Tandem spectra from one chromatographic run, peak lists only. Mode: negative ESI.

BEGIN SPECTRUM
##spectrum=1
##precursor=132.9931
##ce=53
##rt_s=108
# mz height
68.996 100
115.005 20
91.992 18
END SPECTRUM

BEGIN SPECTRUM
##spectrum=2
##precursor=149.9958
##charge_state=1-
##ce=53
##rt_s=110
# mz height
149.996 100
106.006 39
91.991 31
52.910 21
END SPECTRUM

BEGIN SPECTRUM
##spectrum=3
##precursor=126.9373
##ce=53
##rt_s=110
# mz height
82.947 100
119.157 7
86.743 6
89.232 6
61.574 6
57.541 6
END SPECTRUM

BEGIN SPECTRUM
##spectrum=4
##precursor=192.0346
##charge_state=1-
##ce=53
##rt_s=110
# mz height
80.966 100
91.989 37
166.530 19
168.351 18
158.544 18
115.708 17
70.681 16
166.356 16
53.636 14
55.003 12
END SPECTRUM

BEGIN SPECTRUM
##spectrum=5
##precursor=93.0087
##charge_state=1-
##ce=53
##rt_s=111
# mz height
93.010 100
65.015 91
65.999 51
71.027 27
65.928 27
END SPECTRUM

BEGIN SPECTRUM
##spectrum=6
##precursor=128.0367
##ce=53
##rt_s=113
# mz height
128.037 100
80.320 19
83.080 19
END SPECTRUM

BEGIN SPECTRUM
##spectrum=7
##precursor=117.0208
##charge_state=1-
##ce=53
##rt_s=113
# mz height
74.033 100
73.030 34
100.013 12
END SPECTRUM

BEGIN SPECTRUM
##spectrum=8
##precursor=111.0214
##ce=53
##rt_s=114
# mz height
111.022 100
79.958 4
91.990 4
54.313 1
END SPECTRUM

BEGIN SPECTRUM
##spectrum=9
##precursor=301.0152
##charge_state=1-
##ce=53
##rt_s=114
# mz height
73.030 100
117.021 48
68.996 16
99.010 6
91.993 3
301.018 3
78.960 3
89.930 3
END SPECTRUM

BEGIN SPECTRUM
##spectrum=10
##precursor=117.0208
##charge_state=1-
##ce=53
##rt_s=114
# mz height
75.034 100
73.030 97
101.014 11
91.992 10
74.033 10
END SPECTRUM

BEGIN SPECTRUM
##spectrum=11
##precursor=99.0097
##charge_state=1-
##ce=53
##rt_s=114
# mz height
99.010 100
57.976 46
91.993 35
55.019 31
END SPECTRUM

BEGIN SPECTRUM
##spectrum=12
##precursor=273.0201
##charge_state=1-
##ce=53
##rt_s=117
# mz height
68.996 100
89.025 36
112.987 18
182.990 5
142.044 3
168.203 3
89.907 3
112.839 3
END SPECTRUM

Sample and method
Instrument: Thermo Q Exactive Orbitrap
Study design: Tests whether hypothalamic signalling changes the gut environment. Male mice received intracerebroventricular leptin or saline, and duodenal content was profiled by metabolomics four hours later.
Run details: run type: pooled QC; treatment group: Quality Control; chromatography: HILIC; Merck SeQuant ZIC-HILIC (150 x 2.1 mm, 5 µm); material: Duodenum; sample source: Quality Control
Data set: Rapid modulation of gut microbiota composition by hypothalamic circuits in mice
